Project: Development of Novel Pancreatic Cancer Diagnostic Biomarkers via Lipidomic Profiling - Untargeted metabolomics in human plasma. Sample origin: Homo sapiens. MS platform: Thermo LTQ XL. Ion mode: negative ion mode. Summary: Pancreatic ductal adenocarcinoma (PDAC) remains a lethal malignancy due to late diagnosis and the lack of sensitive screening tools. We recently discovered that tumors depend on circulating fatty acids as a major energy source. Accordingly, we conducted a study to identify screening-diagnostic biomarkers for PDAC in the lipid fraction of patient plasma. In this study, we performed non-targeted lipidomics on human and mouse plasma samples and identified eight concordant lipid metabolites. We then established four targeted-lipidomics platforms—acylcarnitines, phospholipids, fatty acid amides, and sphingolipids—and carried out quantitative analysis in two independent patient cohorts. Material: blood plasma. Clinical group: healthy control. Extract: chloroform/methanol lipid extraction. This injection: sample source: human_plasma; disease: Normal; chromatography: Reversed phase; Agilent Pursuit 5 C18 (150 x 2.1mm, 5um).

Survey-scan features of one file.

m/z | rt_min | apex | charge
170.944 | 0.07 | 4.5e4 | -
91.004 | 0.35 | 2.4e5 | -
170.944 | 0.35 | 8.6e4 | -
96.960 | 0.38 | 5.1e4 | -
113.989 | 0.42 | 4.7e4 | -
104.954 | 0.47 | 4.8e4 | -
91.004 | 0.85 | 4.8e5 | -
96.960 | 0.97 | 4.3e4 | -
160.842 | 1.07 | 7.2e5 | -
162.839 | 1.07 | 6.5e5 | -
164.836 | 1.07 | 2.3e5 | -
197.807 | 1.07 | 2.1e5 | -
94.925 | 1.08 | 1.0e6 | -
152.883 | 1.08 | 8.1e5 | -
150.886 | 1.08 | 8.1e5 | -
92.928 | 1.08 | 7.9e5 | -
268.800 | 1.08 | 6.5e5 | -
210.841 | 1.08 | 4.6e5 | -
270.797 | 1.08 | 4.1e5 | -
266.803 | 1.08 | 4.0e5 | -
208.844 | 1.08 | 3.4e5 | -
154.881 | 1.08 | 2.5e5 | -
212.839 | 1.08 | 2.2e5 | -
217.029 | 1.09 | 8.1e5 | -
215.032 | 1.10 | 2.7e6 | -
187.006 | 1.10 | 5.0e5 | -
179.056 | 1.13 | 1.3e6 | -
220.870 | 1.13 | 2.3e5 | -
278.829 | 1.13 | 2.3e5 | -
162.912 | 1.13 | 1.9e5 | -
225.060 | 1.14 | 1.2e6 | -
269.086 | 1.14 | 3.7e5 | -
209.066 | 1.15 | 3.9e5 | -
160.915 | 1.15 | 3.1e5 | -
218.873 | 1.15 | 2.5e5 | -
102.957 | 1.18 | 1.5e6 | -
104.954 | 1.18 | 5.6e5 | -
228.902 | 1.18 | 3.3e5 | -
230.899 | 1.18 | 2.1e5 | -
170.944 | 1.19 | 3.6e5 | -
296.889 | 1.19 | 2.0e5 | -
180.972 | 1.24 | 4.6e5 | -
238.931 | 1.24 | 4.3e5 | -
248.959 | 1.24 | 3.9e5 | -
306.918 | 1.24 | 2.1e5 | -
112.985 | 1.24 | 2.4e6 | -
157.011 | 1.25 | 3.0e5 | -
89.024 | 1.25 | 2.6e5 | -
187.012 | 1.29 | 2.3e5 | -
146.983 | 1.30 | 2.5e5 | -
160.915 | 1.30 | 1.5e5 | -
218.873 | 1.30 | 1.4e5 | -
167.020 | 1.31 | 2.0e5 | -
220.870 | 1.31 | 1.4e5 | -
212.978 | 1.31 | 1.3e5 | -
208.845 | 1.33 | 1.4e5 | -
152.883 | 1.34 | 2.9e5 | -
150.886 | 1.34 | 2.8e5 | -
268.800 | 1.34 | 2.3e5 | -
210.842 | 1.34 | 1.7e5 | -
266.803 | 1.34 | 1.4e5 | -
187.006 | 1.35 | 1.6e5 | -
367.157 | 1.36 | 1.8e5 | -
129.055 | 1.37 | 3.9e5 | -
160.842 | 1.46 | 8.0e5 | -
162.839 | 1.46 | 7.6e5 | -
197.807 | 1.46 | 3.2e5 | -
199.804 | 1.46 | 1.6e5 | -
164.836 | 1.49 | 2.5e5 | -
164.846 | 1.72 | 2.2e5 | -
195.810 | 1.74 | 2.5e5 | -
420.249 | 1.75 | 2.5e6 | 1
410.220 | 1.75 | 2.2e6 | 1
374.243 | 1.76 | 3.5e5 | -
239.092 | 1.80 | 1.1e5 | -
164.836 | 1.84 | 1.5e5 | -
164.927 | 1.89 | 1.1e5 | -
154.898 | 1.90 | 7.7e4 | -
91.004 | 1.96 | 1.8e5 | -
255.821 | 1.96 | 1.0e5 | -
257.818 | 1.96 | 1.0e5 | -
164.836 | 1.96 | 8.8e4 | -
164.911 | 1.96 | 1.2e5 | -
219.844 | 1.96 | 1.2e5 | -
221.842 | 1.96 | 7.7e4 | -
154.898 | 1.99 | 6.9e4 | -
293.174 | 2.08 | 3.7e5 | -
191.107 | 2.08 | 2.2e5 | -
329.151 | 2.08 | 9.7e4 | -
343.993 | 2.09 | 9.2e4 | -
160.915 | 2.09 | 7.3e4 | -
164.927 | 2.10 | 1.2e5 | -
390.238 | 2.20 | 2.1e5 | -
230.899 | 2.20 | 5.8e4 | -
218.873 | 2.20 | 5.0e4 | -
426.215 | 2.22 | 1.3e5 | -
232.914 | 2.26 | 6.1e4 | -
228.902 | 2.37 | 9.6e4 | -
104.954 | 2.38 | 2.0e5 | -
296.889 | 2.38 | 5.8e4 | -
